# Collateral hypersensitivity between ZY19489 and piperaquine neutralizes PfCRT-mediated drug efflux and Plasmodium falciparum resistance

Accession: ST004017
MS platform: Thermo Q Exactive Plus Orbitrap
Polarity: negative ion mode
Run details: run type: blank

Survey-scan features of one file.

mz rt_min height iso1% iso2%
373.221 19.63 6.4e5 15 31
537.392 19.63 6.3e5 31 -
355.225 19.63 6.1e5 21 -
369.241 19.64 3.2e6 21 17
449.151 19.65 1.1e6 21 -
394.261 19.67 5.9e6 24 3
334.240 19.67 2.1e6 22 -
349.251 19.67 7.7e5 23 -
278.177 19.69 1.4e6 17 -
316.250 19.70 9.1e5 20 -
298.203 19.71 2.7e6 17 -
329.246 19.71 1.1e6 19 -
292.193 19.71 6.1e5 20 -
280.193 19.73 4.0e6 17 2
431.222 19.73 1.8e6 22 32
467.266 19.73 1.3e6 26 -
359.256 19.73 1.1e6 20 5
275.187 19.73 7.6e5 16 -
395.245 19.74 2.4e7 25 3
473.219 19.74 2.6e6 29 4
251.153 19.75 5.8e5 14 -
354.230 19.76 7.9e6 21 2
342.230 19.77 3.5e6 20 2
337.287 19.77 2.6e6 22 -
266.213 19.77 1.9e6 18 -
722.560 19.77 1.1e6 43 11
270.208 19.78 1.4e6 16 -
330.230 19.78 7.4e5 17 -
431.336 19.78 7.1e5 15 42
621.523 19.78 6.5e5 41 -
326.307 19.79 3.0e7 22 2
388.325 19.79 5.0e6 21 2
432.332 19.79 1.4e6 21 -
387.329 19.79 1.2e6 - -
410.348 19.79 1.0e6 11 -
422.296 19.80 6.9e5 20 8
357.313 19.81 1.1e6 24 -
252.161 19.81 8.9e5 16 -
381.277 19.82 6.2e6 23 3
409.345 19.82 3.7e6 - -
437.340 19.82 3.5e6 27 3
350.235 19.82 7.9e5 - -
487.302 19.82 6.6e5 26 -
351.266 19.83 8.3e5 - -
254.213 19.84 2.3e6 16 -
341.246 19.85 2.0e6 20 -
369.277 19.85 9.8e5 22 -
279.245 19.88 6.5e5 18 -
326.165 19.89 6.5e5 11 -
312.180 19.89 6.3e5 15 -
336.202 19.90 5.7e6 13 2
335.206 19.90 2.8e6 10 26
453.371 19.90 1.9e6 30 4
292.194 19.90 1.8e6 12 5
461.361 19.90 1.2e6 27 -
337.251 19.91 7.5e5 20 -
487.413 19.91 6.6e5 31 -
616.364 19.92 6.3e6 35 6
445.201 19.93 2.2e7 23 4
277.182 19.93 4.1e6 19 1
421.157 19.93 2.1e6 22 34
316.250 19.93 1.9e6 19 -
565.424 19.93 1.7e6 34 6
431.185 19.93 1.3e6 19 -
370.217 19.94 7.3e5 25 32
368.246 19.94 6.6e5 - -
394.261 19.95 8.1e6 24 2
312.219 19.95 2.5e6 19 -
668.395 19.95 2.3e6 38 8
352.251 19.95 8.0e5 20 -
282.208 19.96 1.8e7 18 1
388.234 19.96 1.4e6 15 -
387.237 19.96 6.8e5 16 30
360.240 19.97 2.0e6 20 -
277.146 19.97 1.3e6 17 -
272.224 19.97 1.2e6 17 -
396.277 19.99 2.5e6 21 3
359.257 20.02 1.0e6 19 6
427.319 20.02 8.2e5 23 -
355.262 20.03 6.0e5 22 -
323.235 20.06 1.1e6 19 -
257.167 20.06 1.0e6 16 -
383.257 20.06 9.9e5 22 -
343.261 20.06 1.7e6 20 3
413.304 20.06 1.7e6 26 -
399.288 20.06 7.7e5 23 -
297.219 20.06 5.9e5 19 -
263.214 20.07 8.3e6 17 2
299.191 20.07 7.4e5 17 32
428.875 20.08 1.8e6 10 83
488.896 20.08 1.6e6 12 83
332.245 20.08 1.5e6 19 -
426.878 20.08 9.0e5 10 -
486.899 20.08 8.6e5 12 -
357.241 20.08 7.3e5 18 -
432.869 20.08 6.1e5 - -
371.329 20.12 4.7e6 22 3
265.229 20.12 8.4e5 18 -
302.235 20.12 6.5e5 17 -
325.251 20.13 6.1e6 20 2
409.309 20.13 2.0e6 26 3
427.283 20.14 7.2e5 22 -
277.145 20.15 1.8e6 18 -
554.528 20.15 1.0e6 37 6
282.208 20.16 7.2e6 18 2
284.224 20.16 4.1e6 17 -
342.230 20.16 4.1e6 19 -
328.214 20.16 1.8e6 18 -
318.185 20.16 1.4e6 16 33
299.235 20.17 2.3e6 17 -
324.219 20.17 1.9e6 19 -
335.212 20.17 1.5e6 17 31
368.246 20.19 9.0e5 22 -
358.261 20.20 1.2e6 20 -
292.193 20.21 1.8e6 19 -
425.304 20.22 4.1e6 24 3
344.245 20.22 1.6e6 22 4
361.272 20.22 7.9e5 21 -
394.309 20.23 2.1e6 24 -
332.224 20.23 1.2e6 22 -
401.259 20.23 6.0e5 - -
351.267 20.24 9.3e6 22 2
401.340 20.24 1.3e6 23 -
370.264 20.24 7.5e5 22 35
310.240 20.27 1.3e6 20 -
393.278 20.27 1.3e6 25 -
356.246 20.30 2.4e6 20 -
413.105 20.30 7.7e5 21 -
473.220 20.30 4.7e6 28 5
380.246 20.30 6.9e5 23 -
411.288 20.31 2.0e6 24 -
387.244 20.31 7.0e5 20 31
568.544 20.32 1.0e6 38 8
326.235 20.34 2.2e7 20 2
369.277 20.34 2.1e6 21 -
266.213 20.34 8.3e5 19 -
457.403 20.34 6.6e5 29 -
359.257 20.35 8.8e5 19 -
401.304 20.35 7.9e5 23 -
435.288 20.35 6.6e5 24 -
389.259 20.36 2.6e6 18 31
463.320 20.36 1.4e6 28 -
413.304 20.37 7.8e6 24 3
415.319 20.37 1.3e6 24 -
391.275 20.37 6.2e5 19 31
453.371 20.38 2.8e6 28 4
423.324 20.39 2.4e6 25 4
270.208 20.40 5.4e6 16 -
265.149 20.40 2.8e6 13 4
375.267 20.40 9.8e5 23 -
371.293 20.40 7.4e5 21 -
376.233 20.40 6.7e5 12 -
353.319 20.42 6.2e5 23 -
342.230 20.43 2.1e6 20 -
353.282 20.43 1.1e6 21 -
267.209 20.44 8.3e5 17 -
399.288 20.45 5.5e6 24 3
339.267 20.45 8.1e5 20 -
484.414 20.45 7.0e5 31 -
302.235 20.48 1.1e6 16 -
354.266 20.48 7.9e5 23 -
340.251 20.50 3.1e6 20 2
343.298 20.50 2.2e6 21 -
425.340 20.53 1.3e6 25 -
269.213 20.53 7.5e5 21 -
340.214 20.54 3.1e6 20 2
280.193 20.54 2.0e6 18 -
393.350 20.55 8.0e5 25 -
523.377 20.55 6.1e5 32 -
357.277 20.56 2.0e6 21 -
438.360 20.56 1.7e6 28 4
397.309 20.56 8.1e5 22 -
481.403 20.56 6.7e5 31 -
425.304 20.56 1.5e6 24 -
359.257 20.56 8.9e5 20 -
365.282 20.57 7.5e5 22 -
344.246 20.58 1.1e6 20 -
463.320 20.59 8.2e5 28 -
298.203 20.63 8.1e5 19 -
346.261 20.63 6.7e5 19 -
421.309 20.67 6.2e5 26 -
385.345 20.69 7.4e5 22 -
469.439 20.70 9.5e5 31 5
427.283 20.70 8.7e5 22 8
415.319 20.72 2.1e6 24 3
412.272 20.73 1.2e6 23 -
386.293 20.74 1.6e6 23 -
284.224 20.74 9.2e5 18 -
385.309 20.77 6.5e6 23 3
269.224 20.77 1.5e6 16 -
361.264 20.77 6.0e5 20 32
311.170 20.78 1.3e6 19 6
441.335 20.79 1.7e6 27 4
354.266 20.81 7.3e5 24 6
337.287 20.83 1.0e7 22 2
399.305 20.83 1.4e6 24 -
281.224 20.84 2.0e6 16 -
596.576 20.85 6.2e5 39 -
449.304 20.87 9.4e5 27 -
345.277 20.88 1.2e6 20 -
371.293 20.89 8.2e6 22 2
433.310 20.89 1.1e6 21 -
477.318 20.89 1.0e6 22 -
455.387 20.91 2.2e6 27 4
334.240 20.91 8.4e5 20 -
421.309 20.91 8.1e5 26 -
359.257 20.91 6.1e5 17 -
455.423 20.92 2.5e6 31 5
428.315 20.93 4.6e6 26 3
367.298 20.94 6.8e5 23 -
284.224 20.95 6.2e6 17 1
390.249 20.95 7.3e5 14 -
438.360 20.97 4.2e6 29 4
481.403 20.97 1.2e6 28 4
353.319 20.97 1.0e6 24 -
457.403 20.97 6.2e5 27 -
443.387 20.98 1.0e6 26 -
389.293 20.99 3.0e6 23 4
429.335 20.99 9.2e5 24 -
413.304 21.01 1.6e6 23 -
296.224 21.01 6.7e5 18 -
483.382 21.05 6.3e5 29 -
400.308 21.06 2.0e6 23 3
345.258 21.06 1.1e6 20 -
283.240 21.07 1.6e7 17 1
354.266 21.07 1.3e6 22 -
293.180 21.08 1.5e6 16 5
325.186 21.12 1.4e6 19 5
401.304 21.14 7.5e5 22 -
355.298 21.14 6.6e5 21 -
344.246 21.15 3.5e6 20 2
270.209 21.15 7.9e5 16 -
428.351 21.18 1.6e6 26 3
413.377 21.20 5.3e6 26 3
475.394 21.20 9.8e5 26 -
397.309 21.21 3.3e6 25 3
425.304 21.23 7.0e5 25 5
369.277 21.25 8.0e5 23 -
483.346 21.28 6.6e5 27 5
443.387 21.29 8.6e5 27 -
400.309 21.30 6.9e6 25 3
272.224 21.30 2.6e6 16 -
415.319 21.30 2.3e6 25 5
481.403 21.30 1.5e6 30 5
355.298 21.30 6.5e5 20 -
378.249 21.30 6.4e5 15 -
674.186 21.31 6.5e5 39 9
376.264 21.31 6.1e5 22 31
493.330 21.32 7.2e5 28 7
433.310 21.34 6.1e5 20 -
371.293 21.35 2.1e6 21 2
457.403 21.35 1.5e6 29 4
297.245 21.35 8.9e5 19 -
414.316 21.35 6.2e5 - -
438.361 21.36 1.1e7 28 4
432.387 21.36 1.3e6 29 4
469.366 21.36 8.8e5 27 -
319.229 21.37 1.2e6 22 -
431.314 21.40 6.1e5 23 -
427.319 21.41 1.0e6 23 -
255.234 21.42 1.0e7 17 1
317.252 21.42 1.0e6 18 -
413.377 21.43 8.4e6 27 4
475.394 21.43 2.1e6 26 4
290.177 21.43 1.2e6 19 -
526.461 21.45 6.5e5 29 -
397.309 21.48 1.4e6 24 -
467.351 21.48 7.2e5 30 6
272.224 21.50 1.3e6 16 -
339.201 21.50 7.1e5 20 -
415.320 21.55 2.8e6 25 -
391.275 21.55 1.0e6 21 32
509.395 21.61 7.9e5 - -
427.392 21.62 3.1e7 29 4
533.416 21.62 9.4e5 29 5
489.410 21.63 7.3e6 27 4
488.413 21.63 1.7e6 - -
254.250 21.63 1.6e6 17 -
523.380 21.63 1.2e6 27 -
483.382 21.64 1.4e6 28 4
455.387 21.66 7.4e5 28 -
284.224 21.67 4.5e6 18 1
346.242 21.67 6.3e5 18 -
354.266 21.71 8.6e5 23 -
413.377 21.75 1.2e7 26 4
475.394 21.75 2.4e6 25 4
337.288 21.78 3.6e6 21 3
483.382 21.80 2.0e6 27 4
469.439 21.81 2.8e6 30 5
385.345 21.82 9.7e5 26 -
413.304 21.82 9.5e5 24 -
382.298 21.89 6.0e5 22 -
469.404 21.90 7.6e5 31 4
568.508 22.00 6.4e5 36 7
415.356 22.03 7.5e5 23 -
427.392 22.04 3.4e7 28 4
489.410 22.04 7.7e6 27 4
254.250 22.05 2.0e6 18 -
488.413 22.05 1.8e6 - -
523.380 22.05 1.3e6 25 -
509.395 22.05 9.0e5 26 6
533.416 22.05 8.4e5 28 5
747.521 22.08 7.7e5 47 -
400.308 22.09 7.3e5 23 5
415.320 22.11 3.8e6 24 3
283.265 22.11 2.7e6 18 2
355.298 22.11 1.2e6 21 -
281.250 22.14 2.6e6 20 2
471.382 22.14 9.3e5 27 5
457.403 22.17 6.2e5 29 -
340.251 22.29 1.0e6 20 -
387.325 22.30 5.8e5 25 -
318.245 22.31 1.1e6 22 -
457.403 22.38 8.4e5 30 4
492.408 22.38 6.2e5 32 5
526.461 22.39 7.6e5 32 5
473.284 22.43 1.3e7 31 5
441.372 22.43 6.8e5 25 5
